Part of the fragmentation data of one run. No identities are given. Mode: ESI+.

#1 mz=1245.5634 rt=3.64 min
Mass: 290.884 299.358 415.491 444.480 473.689 522.832 560.651 618.698 1242.652 1243.393
height: 46 41 43 45 67 53 37 38 92 100

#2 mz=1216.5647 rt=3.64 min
Mass: 291.033 348.902 465.043 522.993 531.689 560.698 589.752 788.481 1213.673 1214.573
height: 95 95 91 85 99 90 100 91 81 85

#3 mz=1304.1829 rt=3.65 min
Mass: 290.956 348.880 406.852 464.968 560.774 618.737 848.328 906.217 1301.623 1302.456
height: 43 53 40 42 40 50 43 41 100 61

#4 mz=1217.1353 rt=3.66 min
Mass: 290.926 349.045 407.096 415.702 465.208 560.680 676.727 705.749 850.241 1215.341
height: 47 69 46 58 53 76 61 56 38 100

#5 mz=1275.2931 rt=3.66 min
Mass: 348.986 406.877 415.671 444.475 522.858 531.692 618.345 830.274 1272.618 1273.484
height: 42 42 48 51 41 52 41 37 61 100

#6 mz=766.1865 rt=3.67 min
Mass: 189.116 257.054 543.268 713.185 715.266 731.291 732.318 749.157 750.319 764.117
height: 11 14 11 25 19 46 11 100 22 37

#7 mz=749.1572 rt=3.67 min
Mass: 173.039 189.092 325.272 475.322 543.280 667.121 713.263 729.379 730.672 731.485
height: 26 34 32 32 94 34 45 35 45 100

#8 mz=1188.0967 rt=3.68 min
Mass: 290.918 348.896 531.737 560.502 618.764 672.086 676.637 705.724 730.169 1185.668
height: 79 39 51 48 63 43 63 49 51 100

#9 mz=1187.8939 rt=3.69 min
Mass: 290.853 357.273 464.866 502.714 523.082 618.650 647.634 676.734 705.666 1185.404
height: 70 46 55 80 57 46 53 52 55 100

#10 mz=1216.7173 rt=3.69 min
Mass: 290.899 328.314 473.802 531.647 560.777 618.523 848.289 906.350 1022.474 1214.627
height: 82 68 100 76 68 70 76 84 68 70

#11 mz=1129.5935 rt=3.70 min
Mass: 233.025 290.947 348.911 465.016 502.706 531.698 560.646 705.625 788.181 1127.335
height: 66 74 61 67 52 68 50 51 51 100

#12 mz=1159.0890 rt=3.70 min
Mass: 290.921 348.742 415.650 444.453 464.999 531.554 618.703 647.411 788.165 1157.379
height: 100 80 58 64 59 62 58 65 57 64

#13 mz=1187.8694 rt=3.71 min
Mass: 290.896 328.725 386.811 415.717 444.732 465.144 502.789 531.736 734.802 1185.292
height: 79 60 46 55 46 52 47 100 47 77

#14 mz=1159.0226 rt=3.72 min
Mass: 233.038 291.127 348.815 560.819 618.724 647.619 672.086 676.759 734.782 821.760
height: 87 95 100 85 89 88 90 89 84 92

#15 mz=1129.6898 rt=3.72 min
Mass: 233.085 290.981 348.991 465.099 473.759 531.507 560.675 618.649 904.134 1127.369
height: 73 100 59 69 63 68 59 58 61 80

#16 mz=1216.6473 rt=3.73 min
Mass: 290.966 299.360 328.342 357.381 407.042 464.801 589.586 647.495 676.768 705.616
height: 100 66 63 59 72 86 65 70 68 77

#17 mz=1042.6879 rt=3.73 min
Mass: 232.995 290.897 348.884 560.649 589.609 614.303 647.658 672.237 730.264 788.257
height: 100 93 74 63 53 66 86 73 54 63

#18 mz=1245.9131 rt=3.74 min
Mass: 291.114 407.028 415.488 502.730 560.565 734.488 788.203 848.287 964.285 1243.516
height: 100 57 76 72 74 79 60 57 69 88

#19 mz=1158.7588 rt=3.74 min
Mass: 233.036 290.874 328.157 348.914 357.392 415.301 444.691 473.690 589.741 618.753
height: 75 100 75 97 89 82 72 75 92 85

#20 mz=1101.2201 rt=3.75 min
Mass: 232.944 270.178 290.927 328.391 465.120 531.726 589.632 618.688 676.732 788.224
height: 100 62 84 63 64 62 61 70 69 69

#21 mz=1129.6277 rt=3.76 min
Mass: 232.967 290.919 348.815 444.709 464.766 531.685 589.969 647.596 763.596 1127.458
height: 53 100 71 53 66 77 67 50 60 62

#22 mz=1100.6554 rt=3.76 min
Mass: 232.957 290.949 348.925 357.355 406.870 465.027 502.547 531.796 705.473 730.169
height: 92 78 84 73 95 74 75 68 100 63

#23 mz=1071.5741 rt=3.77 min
Mass: 233.177 291.150 348.897 357.691 444.753 473.722 502.673 531.667 589.698 1069.397
height: 100 92 90 61 60 95 97 58 57 66

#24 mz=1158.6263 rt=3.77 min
Mass: 290.951 299.371 348.944 464.964 502.713 531.602 560.662 676.667 730.205 995.684
height: 100 77 64 74 77 77 67 61 52 47

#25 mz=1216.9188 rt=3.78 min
Mass: 291.043 328.402 348.945 473.554 502.678 647.751 734.807 792.821 850.569 964.335
height: 100 96 96 71 77 94 75 69 72 68

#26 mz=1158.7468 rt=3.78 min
Mass: 291.177 328.393 349.123 415.764 464.944 473.778 531.741 647.557 676.834 763.618
height: 100 79 75 80 76 78 83 73 77 72

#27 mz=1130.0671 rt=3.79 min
Mass: 232.984 290.835 299.287 348.886 386.473 473.674 502.664 531.436 618.870 734.703
height: 83 100 84 69 83 70 72 71 74 74

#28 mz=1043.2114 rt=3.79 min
Mass: 233.047 291.123 299.364 348.940 407.046 464.996 473.840 560.768 618.814 734.582
height: 100 61 62 55 63 55 53 53 52 51

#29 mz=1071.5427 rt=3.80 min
Mass: 232.939 261.818 270.305 290.869 299.305 348.908 465.006 531.777 560.464 589.678
height: 100 62 60 99 74 76 60 70 56 76

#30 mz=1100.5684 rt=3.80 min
Mass: 233.006 290.859 349.222 357.432 407.136 465.021 522.779 589.797 614.083 618.752
height: 96 100 59 69 65 56 50 68 50 70

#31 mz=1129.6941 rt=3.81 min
Mass: 233.093 290.860 299.317 386.674 415.758 465.037 473.834 531.765 589.605 618.778
height: 100 93 94 78 80 71 86 67 73 78

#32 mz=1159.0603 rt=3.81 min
Mass: 233.014 291.012 348.868 415.702 444.737 502.589 522.957 560.780 618.769 763.758
height: 65 100 65 70 69 74 71 76 70 67

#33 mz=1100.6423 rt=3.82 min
Mass: 233.025 291.041 328.681 348.863 464.914 502.769 531.679 560.812 589.785 676.741
height: 100 73 82 89 68 69 94 93 95 82

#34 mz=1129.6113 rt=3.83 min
Mass: 232.913 270.287 290.970 299.358 328.358 464.922 473.737 531.647 676.752 705.672
height: 82 53 81 64 56 60 59 100 55 50

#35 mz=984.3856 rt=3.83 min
Mass: 232.977 290.953 348.977 357.655 415.482 473.742 531.781 560.718 788.312 792.670
height: 100 83 76 64 51 51 50 67 54 44

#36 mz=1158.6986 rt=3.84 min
Mass: 290.927 299.237 328.279 386.333 444.838 464.915 502.782 531.620 618.520 732.271
height: 99 75 62 64 70 71 60 59 100 63

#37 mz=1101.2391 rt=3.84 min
Mass: 233.039 290.922 299.349 348.886 386.403 406.845 464.952 502.773 618.641 676.669
height: 97 79 69 69 89 59 68 61 100 62

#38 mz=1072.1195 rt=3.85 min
Mass: 232.979 290.972 407.212 415.792 464.937 473.693 502.719 589.612 676.658 792.547
height: 100 61 60 58 58 53 56 54 69 58

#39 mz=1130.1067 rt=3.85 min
Mass: 233.019 290.911 328.668 348.976 415.662 444.526 473.814 502.751 676.449 734.693
height: 71 100 65 78 72 88 83 72 82 72

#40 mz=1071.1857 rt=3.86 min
Mass: 232.891 290.922 328.370 348.953 406.998 465.007 502.659 589.692 618.663 705.645
height: 100 73 61 74 77 83 59 60 65 56

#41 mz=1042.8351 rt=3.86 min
Mass: 233.057 291.128 348.915 357.755 465.088 473.671 502.776 531.754 560.727 618.889
height: 100 69 56 80 71 62 58 59 92 54

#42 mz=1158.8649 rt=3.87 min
Mass: 290.905 348.905 386.688 464.944 473.669 531.778 647.726 676.711 732.335 792.729
height: 100 77 64 73 71 96 74 66 62 92

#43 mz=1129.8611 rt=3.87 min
Mass: 232.890 291.010 299.241 357.279 386.430 444.324 522.843 560.640 589.648 730.238
height: 100 91 85 87 69 76 81 97 78 75

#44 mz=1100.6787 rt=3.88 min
Mass: 232.964 290.880 348.952 464.999 502.562 560.615 589.761 614.255 618.773 672.167
height: 96 100 47 62 46 52 63 46 56 46

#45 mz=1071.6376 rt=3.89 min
Mass: 232.946 291.083 299.135 406.983 415.489 444.737 464.740 531.441 672.141 846.169
height: 100 62 54 51 54 61 47 56 54 50

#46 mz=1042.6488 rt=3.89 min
Mass: 233.002 291.009 328.395 406.920 444.666 531.937 560.678 589.705 676.698 734.500
height: 100 83 47 80 50 61 60 51 61 49

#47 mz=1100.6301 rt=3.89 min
Mass: 233.073 406.905 465.145 502.721 531.725 560.558 618.713 676.600 763.572 821.737
height: 100 78 69 72 73 66 92 73 92 62

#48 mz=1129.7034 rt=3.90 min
Mass: 232.970 290.896 299.288 349.051 465.055 473.813 522.845 531.546 560.673 821.684
height: 100 86 73 65 82 72 73 81 77 70

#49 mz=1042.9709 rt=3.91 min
Mass: 232.950 290.923 348.871 406.911 464.919 502.784 589.678 618.716 647.731 705.717
height: 100 79 57 96 47 59 56 55 61 51

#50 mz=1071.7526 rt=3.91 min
Mass: 232.960 290.929 348.848 386.744 444.748 464.915 531.772 560.608 589.725 677.006
height: 100 64 61 55 55 77 62 54 54 56

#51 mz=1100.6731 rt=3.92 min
Mass: 232.966 291.080 349.062 406.947 465.037 502.510 531.645 560.705 589.711 618.646
height: 87 100 71 57 76 61 94 61 69 63

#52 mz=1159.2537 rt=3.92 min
Mass: 233.047 291.027 328.311 357.662 465.107 473.702 560.653 618.739 705.755 792.847
height: 70 99 74 63 62 69 72 100 61 67

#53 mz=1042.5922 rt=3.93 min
Mass: 232.979 270.312 290.871 299.361 328.393 357.333 406.940 560.638 618.620 705.701
height: 100 77 88 83 74 75 62 75 66 61

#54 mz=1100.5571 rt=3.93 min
Mass: 232.942 270.262 290.916 299.295 406.923 464.921 531.608 560.712 618.708 676.637
height: 100 63 84 70 59 59 54 64 58 66

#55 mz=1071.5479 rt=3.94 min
Mass: 233.043 290.971 348.882 406.903 444.669 464.998 502.762 531.708 560.779 618.746
height: 100 93 80 79 53 49 64 61 75 78

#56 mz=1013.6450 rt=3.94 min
Mass: 233.063 290.869 299.313 348.959 386.347 406.892 415.763 473.721 560.793 705.483
height: 100 53 65 49 51 51 47 54 47 44

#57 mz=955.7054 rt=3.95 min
Mass: 232.975 291.022 328.736 349.034 406.908 415.674 444.664 502.690 531.560 560.611
height: 100 74 69 52 73 68 48 73 48 48

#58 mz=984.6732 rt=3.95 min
Mass: 232.996 290.879 328.752 357.425 407.093 415.674 502.582 531.703 560.732 618.703
height: 100 61 71 56 48 62 48 58 45 46

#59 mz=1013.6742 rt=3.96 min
Mass: 233.024 290.829 348.841 357.405 386.294 406.844 415.510 502.893 531.737 618.452
height: 100 56 57 55 50 58 54 52 55 55

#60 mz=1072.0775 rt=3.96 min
Mass: 233.047 291.030 348.916 407.131 444.681 531.750 560.559 589.532 618.690 647.880
height: 100 72 54 67 72 80 59 63 55 59

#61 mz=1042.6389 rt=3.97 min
Mass: 233.040 290.912 299.329 348.896 357.400 406.936 473.751 531.709 560.646 676.652
height: 97 100 71 70 57 64 62 58 65 53

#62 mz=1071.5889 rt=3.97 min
Mass: 232.971 290.871 299.676 357.346 406.800 464.846 502.659 531.528 560.528 589.668
height: 91 95 67 84 100 88 81 71 67 76

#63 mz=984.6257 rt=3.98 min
Mass: 233.002 291.061 348.779 386.696 406.981 444.718 473.690 531.556 589.375 705.403
height: 100 96 65 67 64 91 70 69 60 58

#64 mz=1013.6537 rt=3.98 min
Mass: 233.051 290.926 299.342 407.006 415.473 473.685 502.702 560.758 589.712 734.710
height: 100 66 55 59 44 67 46 55 43 45

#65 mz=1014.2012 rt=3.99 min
Mass: 233.019 290.846 349.108 407.023 444.537 465.043 473.721 531.597 589.722 618.708
height: 100 81 62 75 57 61 77 62 69 67

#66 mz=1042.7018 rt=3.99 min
Mass: 233.016 290.882 357.373 407.033 473.758 502.793 560.706 618.660 647.714 676.772
height: 100 91 72 63 58 58 70 61 53 66

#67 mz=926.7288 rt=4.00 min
Mass: 232.899 291.028 328.379 348.952 406.930 473.799 531.709 560.589 618.731 647.673
height: 100 69 74 50 62 52 48 45 60 46

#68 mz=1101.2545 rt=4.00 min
Mass: 233.047 291.096 406.883 415.742 444.678 464.886 473.408 502.505 532.005 618.635
height: 85 100 54 49 50 66 55 56 61 53

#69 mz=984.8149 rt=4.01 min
Mass: 232.961 290.957 348.938 357.432 386.431 406.942 415.717 444.740 502.746 531.739
height: 100 94 60 56 62 69 75 62 94 71

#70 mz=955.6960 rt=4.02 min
Mass: 232.994 291.211 357.694 407.101 415.838 444.774 473.893 502.744 531.777 560.735
height: 100 71 63 56 50 57 59 58 49 48

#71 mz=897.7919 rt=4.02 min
Mass: 233.047 291.004 328.801 349.017 406.908 464.922 473.711 531.648 618.648 676.686
height: 100 98 93 63 76 53 80 65 56 50

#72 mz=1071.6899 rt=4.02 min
Mass: 233.021 291.044 349.012 386.655 407.069 473.736 502.510 531.734 589.862 647.734
height: 100 83 65 91 70 91 94 85 72 75

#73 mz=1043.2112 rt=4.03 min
Mass: 233.063 291.076 348.928 407.099 415.781 473.805 502.698 531.734 589.701 618.724
height: 100 77 49 52 55 58 78 70 58 50

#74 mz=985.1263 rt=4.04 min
Mass: 233.009 290.905 299.362 348.852 357.385 406.886 473.684 502.715 531.679 560.603
height: 100 59 54 47 60 67 48 53 59 55

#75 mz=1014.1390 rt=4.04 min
Mass: 232.906 270.250 290.891 357.370 386.373 406.853 464.913 531.782 589.524 647.767
height: 100 55 84 85 68 72 59 69 55 54

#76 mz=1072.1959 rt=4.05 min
Mass: 233.043 290.897 328.360 348.837 357.236 386.388 406.897 464.993 502.381 647.673
height: 100 94 90 81 70 75 89 68 70 70

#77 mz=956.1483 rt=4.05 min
Mass: 233.011 290.989 349.016 406.999 415.711 444.667 464.914 473.718 502.739 589.760
height: 100 80 56 51 60 53 44 62 80 51

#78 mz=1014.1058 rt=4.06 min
Mass: 233.027 290.958 328.725 349.049 407.002 415.712 502.549 531.734 560.729 589.834
height: 100 69 69 62 54 56 59 57 63 65

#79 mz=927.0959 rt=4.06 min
Mass: 233.108 290.958 348.827 357.761 406.953 444.672 473.716 560.696 618.675 705.691
height: 98 75 57 100 76 64 55 67 62 55

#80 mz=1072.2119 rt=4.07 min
Mass: 232.910 290.923 299.360 328.325 357.433 406.821 464.903 531.818 589.689 618.730
height: 99 82 71 70 77 100 69 67 78 87

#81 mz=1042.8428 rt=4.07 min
Mass: 233.053 291.153 348.814 386.667 406.920 444.693 464.913 560.718 589.794 618.898
height: 100 83 81 73 75 64 60 83 64 76

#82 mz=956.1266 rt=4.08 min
Mass: 232.926 290.896 386.465 406.936 415.655 444.747 502.904 560.740 589.653 618.976
height: 100 44 44 53 48 48 60 50 50 51

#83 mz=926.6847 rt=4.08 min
Mass: 232.940 290.909 328.270 348.850 386.805 406.987 444.658 560.474 647.733 734.653
height: 100 59 56 52 60 56 62 50 52 50

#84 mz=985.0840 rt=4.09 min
Mass: 232.896 290.895 328.312 348.935 406.785 415.710 464.942 502.749 560.555 647.637
height: 100 79 51 63 69 63 50 72 64 60

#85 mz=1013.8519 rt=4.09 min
Mass: 232.969 290.914 348.950 357.428 407.017 465.161 502.731 531.761 589.790 618.740
height: 100 87 73 74 56 50 78 52 57 70

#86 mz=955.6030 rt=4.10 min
Mass: 232.934 241.243 290.932 299.326 348.806 407.053 415.377 473.502 502.655 589.698
height: 100 64 81 77 63 77 54 62 68 82

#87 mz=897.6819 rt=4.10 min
Mass: 232.916 290.912 299.354 348.859 357.329 386.253 406.844 444.805 473.712 560.703
height: 100 82 57 51 67 56 81 56 77 52

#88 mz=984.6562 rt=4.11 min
Mass: 232.919 291.002 299.358 406.889 415.485 444.472 464.936 473.545 502.769 560.474
height: 100 67 78 78 59 54 57 55 66 56

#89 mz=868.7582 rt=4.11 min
Mass: 233.053 291.174 348.945 357.663 406.919 415.901 444.686 531.799 561.012 647.734
height: 100 72 62 70 76 64 68 54 45 53

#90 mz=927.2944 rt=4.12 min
Mass: 232.956 290.916 299.309 386.356 406.835 415.320 444.451 502.421 531.554 560.679
height: 100 63 74 71 65 53 52 55 52 57

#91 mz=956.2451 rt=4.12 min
Mass: 232.961 290.940 328.766 348.881 406.994 444.742 473.696 502.747 589.754 705.767
height: 100 64 77 48 47 54 50 55 48 53

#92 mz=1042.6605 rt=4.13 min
Mass: 232.969 290.891 299.360 328.357 406.902 464.913 531.650 618.657 705.707 792.657
height: 92 100 67 62 68 52 65 56 63 54

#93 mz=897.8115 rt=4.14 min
Mass: 232.906 290.936 299.722 328.325 348.814 406.929 415.451 444.533 502.723 589.761
height: 99 67 89 100 58 72 56 58 63 57

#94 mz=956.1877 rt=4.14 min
Mass: 232.954 290.901 348.901 357.355 406.858 444.526 531.747 560.666 589.594 647.689
height: 100 60 46 54 77 54 51 74 46 50

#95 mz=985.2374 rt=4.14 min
Mass: 232.966 290.850 299.366 328.349 357.704 406.958 473.698 531.725 560.735 705.832
height: 100 73 56 66 63 71 55 59 65 58

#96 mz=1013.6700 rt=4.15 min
Mass: 232.900 291.008 299.373 328.373 348.870 407.021 502.694 531.689 560.672 589.740
height: 100 85 63 90 59 66 59 81 64 72

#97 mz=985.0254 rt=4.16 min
Mass: 233.016 291.025 328.342 386.736 406.972 415.655 473.757 502.728 560.545 589.875
height: 100 79 73 58 85 65 63 85 59 62

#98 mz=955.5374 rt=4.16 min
Mass: 232.969 290.864 328.349 406.855 415.487 444.370 473.434 560.632 589.794 618.702
height: 100 73 66 69 77 50 57 42 46 58

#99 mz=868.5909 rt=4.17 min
Mass: 233.001 291.032 299.220 348.898 386.477 406.968 415.404 473.424 502.674 618.741
height: 100 52 75 59 61 74 56 50 63 46

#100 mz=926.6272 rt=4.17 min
Mass: 233.001 270.337 290.932 349.011 406.939 444.681 473.741 531.718 560.721 618.841
height: 100 69 72 56 66 81 53 67 54 66

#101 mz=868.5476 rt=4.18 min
Mass: 232.985 270.257 290.937 328.400 406.944 473.696 502.744 531.650 560.650 618.768
height: 100 79 75 90 65 63 53 62 57 52

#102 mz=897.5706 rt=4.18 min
Mass: 233.006 290.909 357.720 406.899 415.726 444.695 464.930 502.485 531.754 618.651
height: 100 62 73 60 57 59 43 41 56 48

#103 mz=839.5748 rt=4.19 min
Mass: 233.040 270.710 291.010 348.872 386.415 444.389 464.816 473.406 560.455 618.425
height: 100 71 82 60 85 75 63 60 64 61

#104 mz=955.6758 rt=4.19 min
Mass: 232.965 290.988 348.967 357.371 406.929 464.998 473.709 560.716 618.772 676.750
height: 100 78 55 71 58 55 66 59 44 50

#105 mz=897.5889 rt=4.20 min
Mass: 233.014 270.279 290.952 328.684 348.931 357.436 406.961 415.903 502.776 560.831
height: 100 85 79 85 58 68 63 52 55 58

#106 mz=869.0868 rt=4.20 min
Mass: 232.982 291.052 299.723 357.342 406.939 415.407 444.711 473.723 560.477 859.754
height: 100 59 91 82 69 68 99 72 59 66

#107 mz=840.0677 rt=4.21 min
Mass: 233.074 290.990 328.324 357.326 386.442 406.912 415.775 473.467 531.721 830.449
height: 93 86 68 92 62 54 71 51 55 100

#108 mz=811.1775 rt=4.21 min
Mass: 175.075 233.030 290.953 407.073 415.816 502.680 531.733 560.774 589.480 801.767
height: 35 70 51 39 66 46 51 48 37 100

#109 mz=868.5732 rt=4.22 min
Mass: 232.989 290.930 328.332 349.027 357.424 407.078 415.439 531.754 560.783 589.748
height: 100 96 54 50 88 58 57 59 69 61

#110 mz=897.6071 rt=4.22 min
Mass: 232.965 290.976 328.653 348.905 386.476 406.904 415.677 444.500 473.388 502.550
height: 100 61 72 53 83 62 66 50 57 48

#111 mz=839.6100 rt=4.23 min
Mass: 232.979 290.890 357.432 386.274 406.930 473.806 502.681 560.714 589.755 618.880
height: 100 65 72 58 60 59 82 59 59 54

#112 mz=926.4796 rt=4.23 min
Mass: 233.081 270.285 290.890 357.355 407.051 473.663 502.597 531.678 560.701 589.646
height: 100 66 64 49 61 59 56 50 71 54

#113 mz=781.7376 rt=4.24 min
Mass: 233.090 290.896 348.829 357.420 386.425 444.453 531.534 589.692 772.428 773.145
height: 49 26 28 33 27 26 28 27 100 42

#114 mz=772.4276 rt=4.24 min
Mass: 175.130 233.107 262.273 290.984 357.421 385.872 386.807 406.984 523.002 647.712
height: 62 100 37 57 88 71 39 49 71 41

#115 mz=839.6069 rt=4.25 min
Mass: 232.962 290.908 299.352 348.835 406.939 473.656 502.664 560.807 589.650 618.688
height: 100 74 79 58 61 65 64 70 59 57

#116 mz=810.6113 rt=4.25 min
Mass: 232.954 290.969 328.367 357.308 386.351 406.909 415.417 531.762 560.769 801.531
height: 100 91 81 80 84 65 59 64 68 96

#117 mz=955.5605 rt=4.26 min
Mass: 232.916 290.890 299.244 348.921 407.083 415.489 502.658 560.746 589.674 676.680
height: 100 67 80 58 52 47 64 50 54 49

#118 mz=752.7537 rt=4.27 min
Mass: 174.997 233.022 291.002 415.747 444.681 473.842 502.835 531.788 735.250 743.808
height: 14 26 19 21 20 15 18 15 29 100

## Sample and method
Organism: Natranaeroarchaeum aerophilus
Mass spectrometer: LTQ XL
Material: archaeal biomass lipid extract
Setting: hypersaline lake isolate
Project: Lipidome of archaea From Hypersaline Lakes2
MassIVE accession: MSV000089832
